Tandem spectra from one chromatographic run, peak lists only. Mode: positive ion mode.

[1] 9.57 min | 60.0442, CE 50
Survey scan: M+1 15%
mz,intensity
42.0338,22
43.0178,351
47.9889,11
56.9073,11
60.0443,999

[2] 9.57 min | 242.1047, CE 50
mz,intensity
58.0420,80
70.0654,118
132.1218,164
242.1049,999

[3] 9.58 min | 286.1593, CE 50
mz,intensity
66.9196,321
68.0044,346
103.1401,338
227.9057,380
241.1029,999

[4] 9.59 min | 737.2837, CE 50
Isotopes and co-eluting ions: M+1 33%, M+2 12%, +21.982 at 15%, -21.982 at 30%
mz,intensity
157.1333,39
261.0877,999

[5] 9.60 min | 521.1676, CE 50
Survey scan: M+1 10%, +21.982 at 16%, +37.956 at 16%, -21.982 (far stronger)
mz,intensity
78.9096,31
146.0282,31
261.0866,73
283.0693,999
309.2301,32

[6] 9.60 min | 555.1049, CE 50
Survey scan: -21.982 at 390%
mz,intensity
66.0594,40
84.0001,40
84.0203,38
217.2150,45
258.9655,79
286.9979,74
295.0258,42
317.0070,999

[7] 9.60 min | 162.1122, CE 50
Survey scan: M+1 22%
mz,intensity
48.2365,276
66.4329,268
71.6948,266
74.3477,292
90.8100,250
103.0387,459
115.4861,289
132.0921,248
162.1127,999

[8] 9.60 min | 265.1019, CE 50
mz,intensity
114.0717,155
137.9538,76
151.9989,78
247.0916,999

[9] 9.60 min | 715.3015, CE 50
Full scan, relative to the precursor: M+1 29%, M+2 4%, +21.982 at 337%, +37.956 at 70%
mz,intensity
88.0756,33
131.1177,122
152.0379,61
239.1059,999
239.1368,44

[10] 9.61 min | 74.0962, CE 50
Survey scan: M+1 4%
mz,intensity
46.0650,112
74.0964,999

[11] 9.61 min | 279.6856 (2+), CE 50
mz,intensity
60.0808,77
66.8537,32
67.0542,57
67.0847,30
70.0650,132
84.0806,260
87.2302,31
111.6944,30
120.0807,233
138.0910,38
183.1486,211
195.1495,30
206.1519,429
206.6527,35
240.1710,61
279.6860,999
303.4999,28
306.2157,140
345.8408,26

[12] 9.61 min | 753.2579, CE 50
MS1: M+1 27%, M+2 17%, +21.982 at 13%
mz,intensity
277.0609,999
318.0792,35
515.1492,135

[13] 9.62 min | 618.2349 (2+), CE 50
mz,intensity
130.1033,482
154.6315,364
185.8772,340
228.4187,466
261.0886,999
282.0451,366
416.4685,374

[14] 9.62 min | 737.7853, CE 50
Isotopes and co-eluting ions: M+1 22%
mz,intensity
157.1332,49
261.0878,999
262.0908,56

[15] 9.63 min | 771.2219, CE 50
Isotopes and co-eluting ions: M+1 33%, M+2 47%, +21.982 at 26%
mz,intensity
234.9674,28
262.9997,20
264.9794,28
293.0104,40
295.0255,999
336.0528,43
533.1236,227

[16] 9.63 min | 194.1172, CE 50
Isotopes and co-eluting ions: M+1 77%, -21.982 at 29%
mz,intensity
58.0652,264
107.0491,245
135.0441,999
194.1174,547

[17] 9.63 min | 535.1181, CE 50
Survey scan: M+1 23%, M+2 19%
mz,intensity
66.9755,35
85.8733,36
180.0754,36
184.0061,38
209.9460,46
219.0443,39
249.2277,41
295.0247,56
296.0240,142
297.0211,627
298.0229,999
338.0484,37

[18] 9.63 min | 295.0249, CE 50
mz,intensity
80.0528,54
234.9672,70
293.0100,84
295.0252,999

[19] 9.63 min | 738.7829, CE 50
mz,intensity
157.1336,43
261.0878,999
262.0907,361
263.0844,140

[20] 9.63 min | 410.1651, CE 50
mz,intensity
57.7603,150
58.1134,152
72.0686,149
100.1888,138
132.2016,158
239.1071,999

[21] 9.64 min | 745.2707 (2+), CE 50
mz,intensity
165.5585,172
180.4511,142
247.0914,228
261.0891,999
277.0622,478
328.0119,164
389.4366,173
507.1693,232

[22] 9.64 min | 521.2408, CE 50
mz,intensity
87.9853,61
132.8632,56
261.0882,117
283.0692,999
409.0883,60
421.8956,69
470.7184,58

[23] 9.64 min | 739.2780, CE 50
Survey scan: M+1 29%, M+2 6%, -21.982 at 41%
mz,intensity
100.9185,38
124.0051,38
128.1348,38
157.1337,66
239.1068,37
253.9379,37
261.0879,999
261.1233,52
262.0912,570
263.0840,418
264.0872,216
519.7855,48
620.7554,42

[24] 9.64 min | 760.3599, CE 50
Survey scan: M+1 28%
mz,intensity
220.7752,148
239.1049,519
261.0857,150
283.0691,999
284.0730,729
328.7018,118
671.3232,107

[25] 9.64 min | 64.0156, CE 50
mz,intensity
44.6534,806
47.7322,999
53.2934,780
61.1131,817

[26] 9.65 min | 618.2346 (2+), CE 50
mz,intensity
228.4168,720
261.0872,999
370.8533,594
946.0081,696

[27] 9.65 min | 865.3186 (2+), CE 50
mz,intensity
217.8649,90
261.0873,999
262.0928,194
277.0625,438
367.5768,95
745.6613,115

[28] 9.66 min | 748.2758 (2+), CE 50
mz,intensity
172.8636,271
191.1534,297
249.1254,268
261.0881,999
283.0702,900
360.3795,305
453.2376,294
496.4319,288

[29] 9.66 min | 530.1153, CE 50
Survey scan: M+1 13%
mz,intensity
157.1333,252
158.1373,198
233.9748,180
262.0077,456
263.0097,395
292.0189,285
293.0234,999
294.0262,338
311.0334,179
375.1130,158

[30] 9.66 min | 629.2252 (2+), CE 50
mz,intensity
361.5748,999
411.5482,955
517.9614,894

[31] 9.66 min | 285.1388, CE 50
mz,intensity
88.0758,196
107.0483,132
131.1185,236
138.1674,130
239.1053,408
240.1090,990
241.1027,999
247.3007,144
269.1090,135

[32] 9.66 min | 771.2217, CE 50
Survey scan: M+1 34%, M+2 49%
mz,intensity
295.0247,306
296.0250,395
297.0217,999
298.0235,731
338.0505,79
534.1322,90
535.1227,136
536.1168,388
575.6819,81

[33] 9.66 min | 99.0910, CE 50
mz,intensity
44.8121,785
46.8317,999
67.2501,779
73.0022,819

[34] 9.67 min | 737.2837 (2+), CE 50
mz,intensity
157.1335,29
261.0877,999
499.1847,21

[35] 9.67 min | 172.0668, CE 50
mz,intensity
60.0567,439
67.0544,93
77.0272,999
78.0364,197
126.1009,157

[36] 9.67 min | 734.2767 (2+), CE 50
mz,intensity
239.1066,999
277.0527,534
284.3879,100
324.8123,88
515.1479,586
697.2714,93

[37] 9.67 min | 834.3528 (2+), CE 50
mz,intensity
239.1064,999
302.6440,106
376.4024,104

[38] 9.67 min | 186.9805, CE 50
mz,intensity
54.6093,304
55.8153,309
80.3278,268
98.3127,304
118.3732,268
118.9676,522
119.9752,999
140.3249,303

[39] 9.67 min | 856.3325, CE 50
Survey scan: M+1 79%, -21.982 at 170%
mz,intensity
134.9524,205
239.1068,258
261.0876,999
412.3507,203

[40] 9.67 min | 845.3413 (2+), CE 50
mz,intensity
156.7284,160
215.2104,141
215.3169,136
239.1060,999
261.0885,878
292.6425,142
436.7884,150

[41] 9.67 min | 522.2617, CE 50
mz,intensity
64.0196,999
80.9668,867
245.9326,906
264.9354,985

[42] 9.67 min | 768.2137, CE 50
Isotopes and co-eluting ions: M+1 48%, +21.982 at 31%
mz,intensity
110.1124,136
112.9204,124
132.0173,131
144.8910,117
157.1334,127
220.1917,117
233.9747,168
251.9845,184
256.9181,125
262.0076,341
292.0280,999
293.0260,345
429.4879,111
448.1433,261
530.1250,552

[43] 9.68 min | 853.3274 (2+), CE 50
mz,intensity
197.2484,79
228.4259,126
239.1060,999
240.6148,74
247.3412,93
276.5072,86
277.0600,662
417.2234,87
515.1526,168
964.9050,87
1108.1185,88
1196.3173,91

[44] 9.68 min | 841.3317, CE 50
mz,intensity
94.1367,679
174.4290,665
175.4000,750
229.6089,709
261.0852,772
269.4857,746
310.5917,782
721.0637,999

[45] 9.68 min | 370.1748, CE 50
mz,intensity
59.5164,258
64.4863,271
76.1416,269
79.5660,250
125.3275,285
132.0768,999
178.6806,265
287.9235,259

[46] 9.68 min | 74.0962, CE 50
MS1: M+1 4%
mz,intensity
46.0650,104
74.0964,999

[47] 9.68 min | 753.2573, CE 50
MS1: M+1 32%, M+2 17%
mz,intensity
277.0611,999
295.0635,30
515.1511,121

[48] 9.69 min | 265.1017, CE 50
mz,intensity
114.0721,177
139.1042,40
220.9773,49
247.0916,999

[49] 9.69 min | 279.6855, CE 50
mz,intensity
58.0651,999
70.0652,659
84.0808,563
120.0808,603
177.0032,256
206.1526,636

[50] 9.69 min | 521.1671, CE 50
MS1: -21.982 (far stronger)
mz,intensity
94.9879,135
283.0690,999
375.0309,140
428.3740,134
445.4879,127

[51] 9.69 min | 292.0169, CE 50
mz,intensity
63.9364,160
143.0023,218
178.9328,203
262.0060,999

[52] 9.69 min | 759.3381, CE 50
mz,intensity
239.1051,69
261.0852,71
283.0695,999
358.7864,33
376.3474,35

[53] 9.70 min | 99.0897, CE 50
mz,intensity
42.4567,908
67.4704,962
86.1854,817
92.7165,950
93.5169,999
94.7789,876

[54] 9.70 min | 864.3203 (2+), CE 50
mz,intensity
160.1577,137
261.0883,999
262.0906,145
263.0843,252
269.3026,161
277.0617,468
278.0644,190
279.0598,195
316.9901,160
387.2081,143
1118.1699,179
1250.8231,144
1586.4993,165

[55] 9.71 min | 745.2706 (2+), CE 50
mz,intensity
190.4585,999
208.6679,890
476.7480,788

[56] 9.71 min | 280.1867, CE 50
mz,intensity
58.0652,999
70.0648,257
84.0807,736
94.0517,325
120.0809,269
206.1519,495
280.1887,342

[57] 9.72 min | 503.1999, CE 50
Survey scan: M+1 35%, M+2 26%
mz,intensity
71.9065,35
239.1062,292
247.0916,999
263.0853,86
265.1031,75
328.7994,39

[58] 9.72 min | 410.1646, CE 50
mz,intensity
155.8169,152
184.8326,138
239.1069,999
245.7348,145

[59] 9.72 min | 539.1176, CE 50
mz,intensity
63.9713,33
94.0794,33
125.9126,33
128.0944,71
158.1533,37
270.9737,92
299.0054,99
301.0186,999
539.1191,149

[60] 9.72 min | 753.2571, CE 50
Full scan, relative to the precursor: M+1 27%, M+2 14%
mz,intensity
136.9642,340
277.0612,806
278.0653,495
279.0600,999

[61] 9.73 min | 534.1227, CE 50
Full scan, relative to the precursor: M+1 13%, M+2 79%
mz,intensity
265.9781,34
294.0105,35
295.0253,339
296.0248,999
337.0494,56
534.1256,67

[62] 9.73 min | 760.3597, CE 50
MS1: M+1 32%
mz,intensity
239.1058,999
283.0709,842
284.0719,441
420.4358,192
567.0909,188

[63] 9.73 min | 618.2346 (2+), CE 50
mz,intensity
183.8196,342
217.6485,349
231.4625,374
261.0883,999
283.3907,373
583.7497,363
810.1901,366
976.5101,344
1041.8105,343
1110.8906,377

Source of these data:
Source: Homo sapiens (uninfected)
Mass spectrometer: Thermo Orbitrap Exploris 240
Time: 8 h
Treatment: vehicle (DMSO)
Material: red blood cells
Health: uninfected
Sample: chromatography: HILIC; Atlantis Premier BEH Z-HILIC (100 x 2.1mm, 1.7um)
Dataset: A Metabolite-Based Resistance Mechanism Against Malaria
